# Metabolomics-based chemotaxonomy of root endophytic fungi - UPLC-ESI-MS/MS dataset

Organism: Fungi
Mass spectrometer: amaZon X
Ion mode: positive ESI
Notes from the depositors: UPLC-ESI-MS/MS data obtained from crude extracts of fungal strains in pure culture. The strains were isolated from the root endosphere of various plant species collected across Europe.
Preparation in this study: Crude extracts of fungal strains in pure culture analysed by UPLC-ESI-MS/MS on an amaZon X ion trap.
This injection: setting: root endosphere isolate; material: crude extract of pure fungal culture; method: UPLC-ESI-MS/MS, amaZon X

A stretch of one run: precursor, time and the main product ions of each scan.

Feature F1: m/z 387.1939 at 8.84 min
M/Z,RelativeIntensity
109.088,7
151.113,41
152.148,4
193.039,5
195.088,22
219.105,9
237.074,100
238.050,13
303.163,3
369.211,4

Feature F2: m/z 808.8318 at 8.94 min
M/Z,RelativeIntensity
477.311,11
596.270,17
605.344,10
647.357,92
648.308,32
680.356,14
691.341,100
692.358,37
709.393,9
764.437,20

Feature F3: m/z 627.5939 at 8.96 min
M/Z,RelativeIntensity
272.086,7
273.036,7
290.077,10
338.222,23
522.255,12
582.274,24
583.234,13
609.369,10
610.250,100
611.223,34

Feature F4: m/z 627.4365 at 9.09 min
M/Z,RelativeIntensity
273.073,9
310.220,7
338.229,27
425.243,6
522.310,14
582.205,25
583.261,14
609.307,15
610.226,100
611.212,31

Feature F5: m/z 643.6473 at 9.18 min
M/Z,RelativeIntensity
226.200,5
288.010,13
306.068,14
425.276,6
599.281,30
600.263,10
615.322,5
625.241,100
626.227,37
627.190,7

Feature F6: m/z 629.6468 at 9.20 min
M/Z,RelativeIntensity
257.064,16
275.077,33
292.049,47
338.171,20
425.181,15
524.260,23
525.282,15
611.260,100
612.239,73
613.305,23

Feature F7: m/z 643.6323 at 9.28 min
M/Z,RelativeIntensity
288.075,15
306.069,14
338.197,6
425.228,5
494.248,5
599.297,34
600.233,8
625.259,100
626.236,35
627.276,7

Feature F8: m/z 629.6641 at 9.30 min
M/Z,RelativeIntensity
274.007,18
275.048,42
292.075,28
338.237,15
425.209,13
524.167,16
601.353,13
611.257,100
612.268,83
613.208,23

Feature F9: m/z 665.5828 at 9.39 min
M/Z,RelativeIntensity
335.062,9
360.189,20
443.176,11
504.227,10
516.249,28
534.255,100
535.241,39
560.191,13
621.239,23
647.225,9

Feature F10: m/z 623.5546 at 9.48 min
M/Z,RelativeIntensity
369.062,33
423.171,100
424.198,22
477.224,39
478.141,9
495.196,63
551.142,85
552.189,32
569.151,73
570.141,12

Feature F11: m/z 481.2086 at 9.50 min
M/Z,RelativeIntensity
215.096,4
283.076,6
285.123,5
309.041,5
338.285,4
437.192,100
438.201,22
439.134,3
463.149,12
464.148,3

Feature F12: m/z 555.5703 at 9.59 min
M/Z,RelativeIntensity
324.232,2
338.253,3
450.771,3
504.794,9
505.293,5
533.270,8
533.760,5
546.321,100
546.766,56
547.255,18

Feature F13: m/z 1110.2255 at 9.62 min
M/Z,RelativeIntensity
552.235,33
651.338,35
796.508,86
797.513,34
964.450,24
982.635,26
1065.684,62
1066.654,40
1091.708,100
1092.641,57

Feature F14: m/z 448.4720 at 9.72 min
M/Z,RelativeIntensity
191.120,31
217.165,11
230.053,13
244.004,11
268.168,5
404.157,5
420.186,100
421.172,22
430.200,32
431.150,9

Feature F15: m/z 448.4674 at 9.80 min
M/Z,RelativeIntensity
191.158,32
192.201,8
217.132,12
230.029,30
244.006,16
404.208,7
420.192,100
421.181,22
430.164,37
431.206,12

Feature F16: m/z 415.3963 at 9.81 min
M/Z,RelativeIntensity
151.085,43
152.093,5
193.116,5
219.128,11
223.083,15
224.132,4
265.083,100
266.079,16
303.083,3
397.207,5

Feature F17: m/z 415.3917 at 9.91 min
M/Z,RelativeIntensity
151.110,41
193.067,5
219.104,7
223.104,15
264.094,3
265.109,100
266.066,8
387.144,4
397.056,3
397.256,2

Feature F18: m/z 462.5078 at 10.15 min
M/Z,RelativeIntensity
187.152,8
203.181,8
204.054,7
241.178,12
258.082,12
358.209,7
378.096,6
434.166,6
444.199,100
445.196,31

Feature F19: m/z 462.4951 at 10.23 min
M/Z,RelativeIntensity
187.153,7
203.201,9
230.061,6
241.177,10
258.044,11
358.164,11
388.156,5
434.202,13
444.208,100
445.182,22

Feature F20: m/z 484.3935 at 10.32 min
M/Z,RelativeIntensity
269.928,16
362.164,11
380.191,100
381.164,21
386.145,13
404.186,22
422.174,32
438.131,13
448.217,12
466.160,45

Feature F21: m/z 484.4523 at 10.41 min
M/Z,RelativeIntensity
269.947,23
362.225,14
380.185,100
381.154,33
404.142,23
422.156,40
439.206,15
448.195,16
466.191,61
467.197,19

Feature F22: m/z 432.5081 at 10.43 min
M/Z,RelativeIntensity
191.162,28
196.022,9
214.061,13
228.039,16
386.215,9
388.220,11
404.189,100
405.196,18
414.170,39
415.175,11

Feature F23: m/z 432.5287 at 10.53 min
M/Z,RelativeIntensity
191.148,28
192.191,9
214.046,20
228.018,13
386.193,23
396.203,15
404.173,100
405.232,16
414.189,79
415.208,19

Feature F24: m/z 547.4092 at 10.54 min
M/Z,RelativeIntensity
241.024,6
285.098,6
309.108,7
393.147,29
459.225,100
460.257,31
485.206,20
503.218,68
504.185,20
529.139,19

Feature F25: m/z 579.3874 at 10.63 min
M/Z,RelativeIntensity
459.228,47
460.168,14
485.170,19
491.268,43
492.251,14
503.212,30
535.179,100
536.174,27
547.127,14
561.153,36

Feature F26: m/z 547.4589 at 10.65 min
M/Z,RelativeIntensity
393.166,22
403.185,8
459.229,33
460.246,15
485.188,11
503.171,33
504.183,8
528.382,11
529.276,100
530.278,31

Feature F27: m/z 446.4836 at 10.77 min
M/Z,RelativeIntensity
188.074,6
201.135,7
203.167,10
241.161,9
242.089,13
348.120,5
372.144,6
418.236,7
428.205,100
429.204,26

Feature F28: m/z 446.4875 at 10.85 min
M/Z,RelativeIntensity
187.133,4
188.045,6
201.136,4
203.164,10
241.162,7
242.061,11
348.125,5
418.214,7
428.211,100
429.201,27

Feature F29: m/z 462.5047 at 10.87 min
M/Z,RelativeIntensity
201.132,6
203.149,7
203.988,5
241.149,9
258.070,11
358.235,13
426.173,5
434.195,10
444.199,100
445.206,23

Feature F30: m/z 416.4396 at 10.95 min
M/Z,RelativeIntensity
180.109,9
191.140,46
198.028,22
212.070,18
217.109,8
380.149,7
388.190,100
389.227,19
398.175,50
399.187,10

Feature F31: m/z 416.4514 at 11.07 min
M/Z,RelativeIntensity
180.037,11
191.192,43
198.064,30
212.085,15
217.186,10
370.202,10
388.194,100
389.201,19
398.172,62
399.135,15

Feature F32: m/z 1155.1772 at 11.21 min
M/Z,RelativeIntensity
682.321,48
716.392,14
760.383,23
831.500,21
859.324,17
877.462,82
941.499,33
1041.532,32
1054.621,23
1126.638,100

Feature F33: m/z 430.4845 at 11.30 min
M/Z,RelativeIntensity
198.064,6
203.177,10
226.107,9
241.190,12
332.163,5
356.132,5
394.217,7
402.237,10
412.226,100
413.216,27

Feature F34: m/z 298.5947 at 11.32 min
M/Z,RelativeIntensity
163.083,27
247.986,12
263.117,30
270.053,100

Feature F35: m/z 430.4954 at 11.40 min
M/Z,RelativeIntensity
172.042,6
187.162,6
203.120,7
226.073,11
241.129,21
332.161,6
394.212,9
402.240,13
412.186,100
413.197,33

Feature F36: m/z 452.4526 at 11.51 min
M/Z,RelativeIntensity
193.964,24
219.946,12
237.947,100
390.311,13
408.218,54
408.344,14
409.177,24
434.187,81
435.167,56
436.416,20

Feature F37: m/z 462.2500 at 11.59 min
M/Z,RelativeIntensity
203.165,9
204.085,9
241.140,9
258.048,10
358.224,11
400.206,6
428.206,17
434.255,7
444.191,100
445.167,26

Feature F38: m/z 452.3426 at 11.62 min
M/Z,RelativeIntensity
205.159,12
212.178,100
213.192,16
237.965,70
241.175,24
408.162,24
409.179,49
433.246,37
434.215,65
435.276,32

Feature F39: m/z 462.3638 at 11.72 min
M/Z,RelativeIntensity
187.163,8
203.147,6
204.037,7
241.143,10
258.067,9
358.212,11
364.103,6
434.195,7
444.184,100
445.157,21

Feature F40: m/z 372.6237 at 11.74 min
M/Z,RelativeIntensity
116.115,67
120.111,63
282.256,48
283.289,14
300.265,100
314.130,18
328.349,63
329.265,17
353.171,13
354.281,38

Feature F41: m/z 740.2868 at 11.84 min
M/Z,RelativeIntensity
340.101,5
356.139,5
402.140,8
418.110,11
420.148,21
421.135,4
446.083,11
447.152,3
464.105,100
465.135,19

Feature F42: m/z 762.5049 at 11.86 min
M/Z,RelativeIntensity
368.090,31
396.194,15
412.113,15
442.114,35
486.083,21
500.130,59
718.288,100
719.306,41
744.303,36
745.307,20

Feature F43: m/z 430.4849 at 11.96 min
M/Z,RelativeIntensity
198.018,3
203.171,3
226.026,3
241.104,3
311.280,100
312.276,19
394.222,3
402.267,7
412.216,44
413.209,10

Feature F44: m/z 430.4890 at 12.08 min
M/Z,RelativeIntensity
187.103,5
203.166,4
226.072,5
241.190,10
311.303,100
312.317,21
394.204,5
402.214,8
412.234,70
413.233,17

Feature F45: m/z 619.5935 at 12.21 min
M/Z,RelativeIntensity
485.197,11
486.236,3
601.221,100
602.208,34
603.266,14

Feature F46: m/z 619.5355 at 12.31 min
M/Z,RelativeIntensity
313.153,5
437.134,7
452.187,12
485.125,7
499.287,8
572.313,5
588.267,8
601.190,77
602.233,100
603.257,20

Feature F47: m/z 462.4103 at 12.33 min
M/Z,RelativeIntensity
187.168,7
203.134,7
204.000,6
241.210,10
257.988,10
308.239,6
358.220,11
364.134,8
444.197,100
445.191,23

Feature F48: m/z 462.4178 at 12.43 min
M/Z,RelativeIntensity
203.182,8
204.030,6
241.171,9
258.080,10
259.156,6
358.198,13
364.102,5
434.227,11
444.199,100
445.210,23

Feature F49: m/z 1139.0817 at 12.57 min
M/Z,RelativeIntensity
665.364,24
682.316,40
760.398,32
761.376,24
831.463,25
877.419,72
878.420,31
925.488,38
1110.602,100
1111.579,56

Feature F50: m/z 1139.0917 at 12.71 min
M/Z,RelativeIntensity
682.292,43
760.382,41
761.407,17
831.440,17
843.426,17
877.458,74
878.460,32
925.426,29
1110.605,100
1111.594,52

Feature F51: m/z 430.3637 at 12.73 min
M/Z,RelativeIntensity
198.057,7
201.138,7
203.160,10
226.067,7
241.134,13
259.162,7
311.308,14
402.261,9
412.189,100
413.207,27

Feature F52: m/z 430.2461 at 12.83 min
M/Z,RelativeIntensity
203.218,8
226.080,8
241.150,18
309.261,8
311.301,13
332.165,8
402.203,12
411.297,9
412.192,100
413.175,22

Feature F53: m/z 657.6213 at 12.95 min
M/Z,RelativeIntensity
331.105,12
375.129,100
376.136,14
447.292,8
569.258,7
612.267,19
613.255,7
614.257,8
638.194,30
639.184,14

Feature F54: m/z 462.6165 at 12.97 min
M/Z,RelativeIntensity
203.141,12
203.972,8
241.146,13
244.026,7
258.034,9
358.142,10
434.185,10
444.177,100
445.174,31
446.139,6

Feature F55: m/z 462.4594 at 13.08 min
M/Z,RelativeIntensity
187.149,7
201.166,6
203.172,11
204.001,7
241.176,10
258.038,8
358.163,9
434.191,10
444.191,100
445.236,27

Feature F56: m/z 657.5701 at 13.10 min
M/Z,RelativeIntensity
375.174,84
376.187,21
612.245,50
613.240,25
623.267,13
637.644,11
638.261,100
638.586,23
639.281,64
640.349,11

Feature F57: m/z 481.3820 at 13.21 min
M/Z,RelativeIntensity
227.136,12
283.068,7
325.176,12
355.177,100
356.155,14
369.013,6
436.240,6
463.330,18
464.348,19
465.333,9

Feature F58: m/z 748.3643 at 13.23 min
M/Z,RelativeIntensity
433.283,65
516.147,34
605.479,37
607.363,31
617.355,100
618.353,43
728.358,70
729.445,80
730.310,60
731.398,45

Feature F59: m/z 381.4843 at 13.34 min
M/Z,RelativeIntensity
145.116,50
154.928,63
173.147,43
187.241,76
198.241,49
210.991,45
237.022,47
241.178,43
255.059,60
363.053,100

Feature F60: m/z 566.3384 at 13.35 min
M/Z,RelativeIntensity
341.279,98
342.307,16
359.272,7
385.760,11
386.233,11
387.232,100
387.735,29
388.218,30
388.717,10
507.268,9

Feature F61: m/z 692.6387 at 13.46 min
M/Z,RelativeIntensity
412.285,3
430.219,100
431.232,25
432.195,2
438.247,4
456.241,33
457.216,9
646.188,2
674.272,4

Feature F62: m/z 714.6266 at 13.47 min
M/Z,RelativeIntensity
241.067,11
285.043,33
452.200,100
453.184,17
482.062,11
500.051,9
670.281,79
671.284,29
696.243,31
697.339,18

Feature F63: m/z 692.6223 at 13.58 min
M/Z,RelativeIntensity
412.247,5
430.256,100
431.217,19
438.236,5
456.212,30
457.227,10
551.474,5
674.268,4
675.207,3
690.413,4

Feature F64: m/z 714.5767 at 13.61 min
M/Z,RelativeIntensity
241.102,13
285.109,28
438.116,16
452.222,87
453.201,26
482.063,11
670.301,100
671.269,40
696.262,42
697.270,17

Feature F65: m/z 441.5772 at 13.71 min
M/Z,RelativeIntensity
215.144,18
216.101,13
218.244,11
233.145,13
301.114,13
345.273,32
371.224,11
422.351,100
423.359,67
424.381,24

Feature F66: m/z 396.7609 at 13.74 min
M/Z,RelativeIntensity
241.079,15
269.199,27
283.160,17
293.251,20
311.165,100
312.168,22
325.117,20
349.169,13
377.277,77
378.334,25

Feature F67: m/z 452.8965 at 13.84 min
M/Z,RelativeIntensity
172.191,8
184.180,6
310.318,14
312.350,100
313.387,21

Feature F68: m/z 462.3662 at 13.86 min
M/Z,RelativeIntensity
203.124,8
204.071,7
229.994,8
241.163,10
258.089,10
358.222,10
364.151,7
434.207,8
444.177,100
445.231,32

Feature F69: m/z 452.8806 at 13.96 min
M/Z,RelativeIntensity
172.174,6
310.346,10
311.340,3
312.344,100
313.341,20

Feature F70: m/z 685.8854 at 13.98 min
M/Z,RelativeIntensity
431.243,90
501.177,71
502.307,100
513.266,63
599.447,63
640.461,97
649.424,63
651.383,82
666.360,79
669.313,80

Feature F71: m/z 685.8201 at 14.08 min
M/Z,RelativeIntensity
311.084,61
377.210,62
489.116,72
511.272,62
515.354,69
519.209,60
613.375,100
628.430,63
637.272,61
647.513,74

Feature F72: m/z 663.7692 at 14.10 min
M/Z,RelativeIntensity
495.283,22
496.300,20
497.303,3
551.319,82
552.259,39
553.262,4
607.337,100
608.288,24
609.263,3
629.381,2

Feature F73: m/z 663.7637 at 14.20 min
M/Z,RelativeIntensity
495.231,24
496.257,16
497.258,6
551.292,85
552.290,40
553.281,8
607.325,100
608.335,24
609.223,4

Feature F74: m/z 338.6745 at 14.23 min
M/Z,RelativeIntensity
135.118,11
149.105,8
163.167,19
184.138,8
240.224,8
303.240,100
304.172,11
307.015,12
321.286,79
322.348,19

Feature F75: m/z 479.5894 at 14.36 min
M/Z,RelativeIntensity
185.048,10
197.075,100
311.196,11
312.301,14
340.382,19
421.203,6
436.138,7
460.209,8
461.350,7
462.162,7

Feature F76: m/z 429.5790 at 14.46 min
M/Z,RelativeIntensity
145.129,12
175.093,18
197.139,11
201.138,13
253.155,13
311.278,13
393.307,67
394.286,19
411.331,100
412.282,62

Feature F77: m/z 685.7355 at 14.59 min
M/Z,RelativeIntensity
405.161,32
429.291,62
430.282,21
513.318,100
514.307,41
515.289,24
551.295,17
647.372,13
651.368,22
683.418,22

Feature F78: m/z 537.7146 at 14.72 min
M/Z,RelativeIntensity
197.071,14
213.140,8
255.118,100
256.142,12
284.225,3
371.085,3
441.190,4
479.405,5
497.253,44
518.456,4

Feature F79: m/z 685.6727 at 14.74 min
M/Z,RelativeIntensity
403.197,36
429.187,55
501.315,63
513.278,64
515.398,100
527.303,66
640.330,30
651.469,64
666.411,34
683.436,45

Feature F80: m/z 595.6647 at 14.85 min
M/Z,RelativeIntensity
213.048,4
255.120,24
256.156,4
271.127,18
272.092,3
313.143,100
314.140,14

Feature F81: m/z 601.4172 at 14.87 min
M/Z,RelativeIntensity
349.123,100
350.132,23
415.232,22
433.382,12
459.305,15
467.241,23
545.246,12
565.501,12
583.369,26
599.428,20

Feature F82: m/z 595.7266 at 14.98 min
M/Z,RelativeIntensity
213.025,4
255.108,28
256.027,3
271.117,17
272.226,3
313.168,100
314.162,18
528.189,3

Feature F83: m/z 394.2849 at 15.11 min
M/Z,RelativeIntensity
134.081,100
135.063,12
211.065,10
267.108,10
268.137,51
269.148,28
282.207,6
322.206,37
323.247,33
335.228,8

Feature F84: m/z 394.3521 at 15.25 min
M/Z,RelativeIntensity
134.077,100
267.104,17
268.123,47
269.136,27
311.168,18
322.245,30
323.181,24
335.235,13
337.181,22
377.314,18

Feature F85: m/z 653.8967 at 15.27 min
M/Z,RelativeIntensity
271.105,8
313.151,31
314.212,5
317.107,4
329.149,13
330.125,5
331.192,2
371.213,100
372.208,14

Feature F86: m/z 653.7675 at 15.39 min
M/Z,RelativeIntensity
313.198,29
317.194,10
329.126,20
371.198,100
372.197,17
374.179,5
381.251,5
398.250,9
533.235,6
608.340,6

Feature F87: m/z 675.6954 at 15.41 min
M/Z,RelativeIntensity
336.070,80
419.090,49
463.099,60
503.318,77
517.367,100
541.382,80
563.412,35
639.374,47
656.481,44
657.446,67

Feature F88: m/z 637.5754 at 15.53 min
M/Z,RelativeIntensity
295.170,14
297.113,13
313.097,6
355.150,48
356.204,11
519.370,23
520.403,13
577.411,100
578.342,31
579.334,14

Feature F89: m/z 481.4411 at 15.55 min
M/Z,RelativeIntensity
272.258,7
283.115,25
313.109,9
325.122,20
355.184,100
356.182,16
453.245,11
462.436,8
464.254,9
465.168,18

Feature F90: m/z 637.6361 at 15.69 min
M/Z,RelativeIntensity
309.303,11
355.170,64
356.177,13
381.210,10
471.392,13
519.455,14
520.461,14
577.391,100
578.358,16
619.090,12

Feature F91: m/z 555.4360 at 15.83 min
M/Z,RelativeIntensity
237.106,2
273.092,4
298.320,3
371.136,3
461.354,24
462.265,4
519.394,100
520.380,31
521.297,3
536.563,2

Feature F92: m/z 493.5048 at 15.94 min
M/Z,RelativeIntensity
269.096,14
381.229,100
382.208,25
383.256,4

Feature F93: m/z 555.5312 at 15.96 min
M/Z,RelativeIntensity
270.258,16
283.206,11
298.267,20
300.202,10
371.147,12
461.334,25
511.121,12
519.325,100
520.319,31
538.345,14

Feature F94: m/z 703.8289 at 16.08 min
M/Z,RelativeIntensity
263.005,28
419.133,74
529.274,7
569.314,100
570.308,22
683.481,7
684.467,11
685.503,11
686.327,8
693.910,8

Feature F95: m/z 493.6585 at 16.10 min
M/Z,RelativeIntensity
269.107,11
270.269,42
315.241,7
367.175,9
381.228,100
382.223,18
388.071,13
463.287,7
474.239,23
475.071,8

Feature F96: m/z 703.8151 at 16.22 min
M/Z,RelativeIntensity
371.928,29
405.241,25
410.334,31
419.109,57
477.240,25
511.365,24
555.161,51
569.286,100
570.246,41
685.199,45

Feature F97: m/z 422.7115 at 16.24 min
M/Z,RelativeIntensity
134.106,25
135.157,3
148.071,13
296.198,4
322.264,9
336.243,100
337.254,33
338.191,4
350.292,12
351.221,9

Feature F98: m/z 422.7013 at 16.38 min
M/Z,RelativeIntensity
134.094,7
148.098,14
322.246,7
323.208,4
336.235,100
337.284,32
350.277,12
351.292,7
364.213,3
365.207,4

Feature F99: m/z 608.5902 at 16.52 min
M/Z,RelativeIntensity
351.065,39
354.966,48
467.210,43
519.357,47
547.454,38
551.211,46
589.593,100
590.379,31
592.457,37
593.303,36

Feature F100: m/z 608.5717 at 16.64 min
M/Z,RelativeIntensity
355.046,100
393.119,42
410.245,38
437.134,54
467.260,53
491.209,41
506.147,42
551.295,80
563.281,66
590.607,48

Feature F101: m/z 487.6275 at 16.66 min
M/Z,RelativeIntensity
225.084,11
301.118,11
305.082,100
316.121,16
379.168,20
381.272,12
429.241,16
444.397,16
468.230,15
469.378,23

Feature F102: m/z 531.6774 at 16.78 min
M/Z,RelativeIntensity
349.120,100
350.132,69
362.765,26
416.135,23
484.711,24
485.225,24
486.169,39
489.357,20
513.283,37
515.305,55

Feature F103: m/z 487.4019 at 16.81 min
M/Z,RelativeIntensity
262.997,11
301.116,12
305.101,100
306.222,12
319.189,14
415.280,13
441.302,12
451.366,11
469.235,35
485.428,14

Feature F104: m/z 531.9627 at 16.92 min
M/Z,RelativeIntensity
211.978,34
226.881,36
343.085,36
349.098,100
378.303,30
414.303,32
463.046,40
513.508,30
515.298,50
516.487,38

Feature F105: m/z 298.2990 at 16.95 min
M/Z,RelativeIntensity
111.055,78
158.053,36
171.053,35
208.178,80
215.084,52
252.803,100
254.247,56
280.115,39
282.272,71
288.979,83

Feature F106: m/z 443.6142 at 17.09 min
M/Z,RelativeIntensity
200.209,22
261.123,100
272.203,23
275.786,55
311.286,71
331.179,19
376.058,19
425.213,33
426.240,30
427.309,42

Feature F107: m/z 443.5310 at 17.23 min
M/Z,RelativeIntensity
261.059,100
309.245,55
315.991,24
325.243,31
374.148,28
397.133,27
413.257,41
425.334,31
427.240,25
434.272,35

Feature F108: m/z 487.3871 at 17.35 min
M/Z,RelativeIntensity
261.163,38
305.060,100
401.259,39
412.272,30
440.218,33
443.263,33
446.366,29
468.318,31
469.342,32
470.251,73

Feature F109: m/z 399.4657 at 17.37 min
M/Z,RelativeIntensity
190.856,26
216.990,18
230.984,100
232.190,22
256.201,17
281.340,17
311.366,32
381.234,25
382.320,81
383.327,15

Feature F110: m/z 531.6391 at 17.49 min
M/Z,RelativeIntensity
195.108,56
226.825,37
251.034,73
337.175,19
349.121,100
361.197,19
362.849,26
393.115,15
512.160,28
514.403,31

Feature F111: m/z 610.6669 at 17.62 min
M/Z,RelativeIntensity
268.917,16
269.930,4
270.949,4
284.956,7
285.933,3
355.005,100
356.039,27
356.985,10
371.034,2

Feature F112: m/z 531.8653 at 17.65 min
M/Z,RelativeIntensity
195.054,79
226.864,26
251.068,48
339.249,41
349.091,66
362.414,21
362.782,100
512.436,21
513.088,22
515.427,21

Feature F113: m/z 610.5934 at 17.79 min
M/Z,RelativeIntensity
268.927,14
270.864,3
283.231,3
284.938,10
355.014,100
356.011,35
357.001,9
373.800,3
414.883,3
591.437,3

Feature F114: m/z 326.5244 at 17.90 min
M/Z,RelativeIntensity
187.086,100
217.102,29
221.147,60
239.148,75
296.275,35
301.782,54
302.674,53
303.036,36
307.319,31
308.303,34

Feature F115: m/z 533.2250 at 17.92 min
M/Z,RelativeIntensity
256.179,37
312.883,22
353.803,20
491.053,26
492.036,18
512.338,18
515.334,18
520.585,18
530.977,19
531.354,100

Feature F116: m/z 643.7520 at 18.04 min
M/Z,RelativeIntensity
283.347,84
306.096,62
361.218,86
491.936,82
599.216,68
603.869,87
624.187,56
625.181,100
626.207,90
632.999,56

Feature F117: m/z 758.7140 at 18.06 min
M/Z,RelativeIntensity
370.305,45
501.311,87
502.357,70
598.336,58
675.354,50
736.918,56
738.480,52
739.663,46
740.515,100
741.239,64

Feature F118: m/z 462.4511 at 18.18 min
M/Z,RelativeIntensity
187.153,9
204.051,8
258.077,16
392.077,12
434.211,8
439.041,10
443.343,7
444.184,100
445.175,34
446.269,13
